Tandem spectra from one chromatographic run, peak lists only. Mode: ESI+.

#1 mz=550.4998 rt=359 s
| m/z | Intensität (%) |
| ---: | ---: |
| 307.1953 | 53 |
| 312.3300 | 64 |
| 400.3851 | 65 |
| 439.8537 | 45 |
| 444.3991 | 100 |
| 445.4139 | 78 |
| 519.3351 | 52 |
| 531.3999 | 44 |
| 547.3533 | 72 |
| 548.3054 | 75 |

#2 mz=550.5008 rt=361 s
| m/z | Intensität (%) |
| ---: | ---: |
| 128.0654 | 47 |
| 312.3209 | 62 |
| 356.3536 | 100 |
| 357.3469 | 45 |
| 384.1462 | 42 |
| 400.3895 | 42 |
| 425.2523 | 42 |
| 448.2873 | 42 |
| 548.3464 | 49 |
| 548.6074 | 47 |

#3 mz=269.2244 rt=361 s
| m/z | Intensität (%) |
| ---: | ---: |
| 98.9831 | 47 |
| 108.9640 | 38 |
| 111.1151 | 42 |
| 119.0026 | 33 |
| 147.1208 | 38 |
| 183.9544 | 33 |
| 217.1944 | 45 |
| 231.1249 | 39 |
| 267.1550 | 100 |
| 267.1848 | 69 |

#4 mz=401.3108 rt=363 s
| m/z | Intensität (%) |
| ---: | ---: |
| 130.0867 | 79 |
| 153.0942 | 73 |
| 171.1357 | 67 |
| 203.1094 | 85 |
| 235.0932 | 73 |
| 281.2288 | 99 |
| 340.2920 | 92 |
| 342.2478 | 74 |
| 399.3259 | 69 |
| 399.3736 | 100 |

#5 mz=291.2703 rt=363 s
| m/z | Intensität (%) |
| ---: | ---: |
| 160.1369 | 100 |
| 178.1441 | 38 |
| 214.1580 | 35 |
| 231.1372 | 31 |
| 247.1690 | 37 |
| 249.0529 | 32 |
| 267.0744 | 33 |
| 273.2104 | 53 |
| 275.1933 | 37 |
| 289.2964 | 40 |

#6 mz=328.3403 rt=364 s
| m/z | Intensität (%) |
| ---: | ---: |
| 120.9492 | 5 |
| 215.0559 | 6 |
| 225.0988 | 6 |
| 243.9693 | 6 |
| 267.1654 | 6 |
| 280.2979 | 11 |
| 310.3102 | 100 |
| 310.3533 | 9 |
| 311.3123 | 33 |
| 325.3244 | 5 |

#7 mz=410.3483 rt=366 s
| m/z | Intensität (%) |
| ---: | ---: |
| 102.0898 | 88 |
| 205.1964 | 100 |
| 241.9963 | 85 |
| 251.1362 | 86 |
| 263.1955 | 83 |
| 295.2729 | 88 |
| 308.3005 | 85 |
| 351.1443 | 86 |
| 408.2109 | 92 |
| 408.2752 | 85 |

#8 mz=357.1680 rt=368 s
| m/z | Intensität (%) |
| ---: | ---: |
| 128.1667 | 40 |
| 237.2032 | 33 |
| 262.2278 | 34 |
| 282.9700 | 32 |
| 291.1836 | 32 |
| 296.3011 | 100 |
| 310.1674 | 45 |
| 311.6658 | 31 |
| 342.3213 | 39 |
| 354.3212 | 31 |

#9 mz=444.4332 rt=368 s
| m/z | Intensität (%) |
| ---: | ---: |
| 103.0937 | 52 |
| 109.0742 | 54 |
| 190.1409 | 55 |
| 195.9611 | 51 |
| 207.1225 | 51 |
| 338.3422 | 100 |
| 357.1629 | 68 |
| 379.8913 | 64 |
| 388.2216 | 55 |
| 400.2133 | 57 |

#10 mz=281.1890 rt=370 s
| m/z | Intensität (%) |
| ---: | ---: |
| 110.9045 | 93 |
| 116.0578 | 89 |
| 162.1299 | 85 |
| 165.1312 | 69 |
| 189.1596 | 77 |
| 205.1964 | 74 |
| 222.1051 | 93 |
| 245.2251 | 72 |
| 263.2422 | 100 |
| 279.1136 | 69 |

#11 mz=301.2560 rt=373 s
| m/z | Intensität (%) |
| ---: | ---: |
| 99.0822 | 25 |
| 109.1042 | 29 |
| 186.9927 | 25 |
| 191.1800 | 100 |
| 225.1556 | 25 |
| 257.0716 | 25 |
| 258.2472 | 25 |
| 283.1544 | 32 |
| 283.2345 | 39 |
| 284.2270 | 31 |

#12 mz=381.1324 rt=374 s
| m/z | Intensität (%) |
| ---: | ---: |
| 98.8624 | 84 |
| 239.1598 | 87 |
| 254.1318 | 75 |
| 276.1723 | 86 |
| 281.1712 | 90 |
| 287.1466 | 87 |
| 297.2598 | 76 |
| 300.3248 | 89 |
| 317.1956 | 90 |
| 327.1741 | 100 |

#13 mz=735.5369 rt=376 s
| m/z | Intensität (%) |
| ---: | ---: |
| 306.9513 | 15 |
| 365.1371 | 53 |
| 393.3487 | 100 |
| 394.3472 | 27 |
| 396.1584 | 17 |
| 397.2405 | 16 |
| 402.2299 | 15 |
| 475.4857 | 15 |
| 637.0625 | 17 |
| 669.4399 | 15 |

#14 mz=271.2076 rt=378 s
| m/z | Intensität (%) |
| ---: | ---: |
| 111.1185 | 83 |
| 123.1169 | 94 |
| 125.0611 | 81 |
| 139.1482 | 85 |
| 167.1424 | 93 |
| 199.1640 | 80 |
| 207.1900 | 100 |
| 219.2139 | 80 |
| 227.1669 | 96 |
| 254.1859 | 81 |

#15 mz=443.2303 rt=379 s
| m/z | Intensität (%) |
| ---: | ---: |
| 103.0069 | 73 |
| 125.0966 | 84 |
| 146.1041 | 73 |
| 195.1179 | 72 |
| 222.9691 | 69 |
| 275.1414 | 69 |
| 303.2184 | 75 |
| 389.1670 | 64 |
| 441.1783 | 100 |
| 441.3022 | 91 |

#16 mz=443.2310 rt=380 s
| m/z | Intensität (%) |
| ---: | ---: |
| 167.1422 | 95 |
| 207.1423 | 82 |
| 285.1938 | 72 |
| 307.2683 | 86 |
| 309.2113 | 81 |
| 319.2366 | 100 |
| 329.7217 | 97 |
| 363.3022 | 74 |
| 382.3540 | 90 |
| 441.1361 | 75 |

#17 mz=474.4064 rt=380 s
| m/z | Intensität (%) |
| ---: | ---: |
| 146.0630 | 79 |
| 196.1197 | 61 |
| 236.1412 | 67 |
| 243.9940 | 61 |
| 260.8310 | 100 |
| 281.2357 | 73 |
| 296.1523 | 61 |
| 354.3211 | 61 |
| 365.1423 | 68 |
| 437.1793 | 67 |

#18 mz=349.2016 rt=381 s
| m/z | Intensität (%) |
| ---: | ---: |
| 132.9553 | 68 |
| 156.0035 | 100 |
| 218.1780 | 53 |
| 247.1594 | 53 |
| 249.2255 | 77 |
| 298.2383 | 54 |
| 306.2300 | 89 |
| 329.1979 | 84 |
| 333.2580 | 79 |
| 347.1984 | 70 |

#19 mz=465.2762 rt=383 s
| m/z | Intensität (%) |
| ---: | ---: |
| 150.1098 | 17 |
| 166.0917 | 22 |
| 365.1413 | 31 |
| 382.7787 | 19 |
| 385.2908 | 100 |
| 387.3868 | 19 |
| 420.3097 | 21 |
| 425.1856 | 18 |
| 442.1933 | 18 |
| 463.3102 | 28 |

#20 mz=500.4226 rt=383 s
| m/z | Intensität (%) |
| ---: | ---: |
| 236.1502 | 71 |
| 237.1543 | 66 |
| 337.2629 | 67 |
| 339.1550 | 60 |
| 366.1358 | 100 |
| 380.0619 | 59 |
| 380.3159 | 60 |
| 481.3888 | 60 |
| 498.3922 | 61 |
| 498.8080 | 75 |

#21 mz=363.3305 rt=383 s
| m/z | Intensität (%) |
| ---: | ---: |
| 154.1697 | 90 |
| 164.0845 | 71 |
| 189.0448 | 65 |
| 195.1235 | 73 |
| 204.1943 | 65 |
| 213.8029 | 76 |
| 267.6992 | 85 |
| 301.1635 | 74 |
| 305.1552 | 100 |
| 309.1766 | 71 |

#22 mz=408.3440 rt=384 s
| m/z | Intensität (%) |
| ---: | ---: |
| 132.1079 | 79 |
| 133.0772 | 75 |
| 187.0826 | 75 |
| 222.1083 | 68 |
| 239.1722 | 83 |
| 279.0771 | 63 |
| 311.0797 | 77 |
| 339.1585 | 77 |
| 362.7775 | 100 |
| 371.1567 | 66 |

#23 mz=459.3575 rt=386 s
| m/z | Intensität (%) |
| ---: | ---: |
| 131.0852 | 71 |
| 136.9270 | 67 |
| 170.1013 | 66 |
| 285.2481 | 71 |
| 285.3052 | 75 |
| 296.0296 | 93 |
| 333.0261 | 66 |
| 351.1448 | 67 |
| 369.1607 | 100 |
| 444.3402 | 73 |

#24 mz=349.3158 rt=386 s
| m/z | Intensität (%) |
| ---: | ---: |
| 99.0843 | 43 |
| 133.0854 | 71 |
| 151.0917 | 46 |
| 190.1245 | 52 |
| 195.1245 | 100 |
| 243.2397 | 53 |
| 267.2261 | 39 |
| 287.3121 | 43 |
| 291.1909 | 43 |
| 333.2731 | 42 |

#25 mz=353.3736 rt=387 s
| m/z | Intensität (%) |
| ---: | ---: |
| 123.0971 | 45 |
| 125.1034 | 35 |
| 141.1050 | 39 |
| 217.2183 | 37 |
| 288.8795 | 38 |
| 309.3231 | 100 |
| 335.3386 | 49 |
| 351.0778 | 38 |
| 351.1785 | 36 |
| 351.3487 | 77 |

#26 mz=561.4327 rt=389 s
| m/z | Intensität (%) |
| ---: | ---: |
| 123.1191 | 55 |
| 191.0503 | 44 |
| 247.0189 | 35 |
| 249.1410 | 36 |
| 281.2055 | 39 |
| 415.2272 | 100 |
| 541.3322 | 65 |
| 559.2875 | 42 |
| 559.3502 | 57 |
| 559.6731 | 37 |

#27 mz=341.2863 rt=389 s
| m/z | Intensität (%) |
| ---: | ---: |
| 105.0325 | 47 |
| 123.0109 | 51 |
| 179.9629 | 58 |
| 187.0472 | 55 |
| 191.8571 | 47 |
| 284.2707 | 55 |
| 285.2715 | 51 |
| 287.2041 | 48 |
| 301.1483 | 89 |
| 306.2861 | 100 |

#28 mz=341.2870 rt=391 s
| m/z | Intensität (%) |
| ---: | ---: |
| 105.0426 | 73 |
| 163.0867 | 77 |
| 246.2374 | 55 |
| 259.1177 | 61 |
| 274.9268 | 59 |
| 283.2614 | 64 |
| 302.1865 | 76 |
| 326.3451 | 100 |
| 339.1749 | 68 |
| 339.3345 | 74 |

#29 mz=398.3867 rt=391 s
| m/z | Intensität (%) |
| ---: | ---: |
| 119.0844 | 28 |
| 155.0431 | 28 |
| 242.1759 | 28 |
| 283.7640 | 33 |
| 290.8543 | 31 |
| 306.2928 | 30 |
| 309.2804 | 100 |
| 340.8868 | 37 |
| 353.6922 | 27 |
| 372.8067 | 35 |

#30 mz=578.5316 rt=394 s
| m/z | Intensität (%) |
| ---: | ---: |
| 85.1088 | 64 |
| 111.0702 | 70 |
| 170.9328 | 69 |
| 296.3271 | 64 |
| 349.2453 | 65 |
| 384.3847 | 100 |
| 407.7812 | 81 |
| 429.4407 | 84 |
| 576.2770 | 71 |
| 576.9938 | 75 |

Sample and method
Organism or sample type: Homo sapiens
Instrument: maXis
This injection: clinical group: healthy; method: electrospray ionization (positive), C18 reverse phase, maXis Impact; material: skin swab; extract: ethanol-water (1:1)
Data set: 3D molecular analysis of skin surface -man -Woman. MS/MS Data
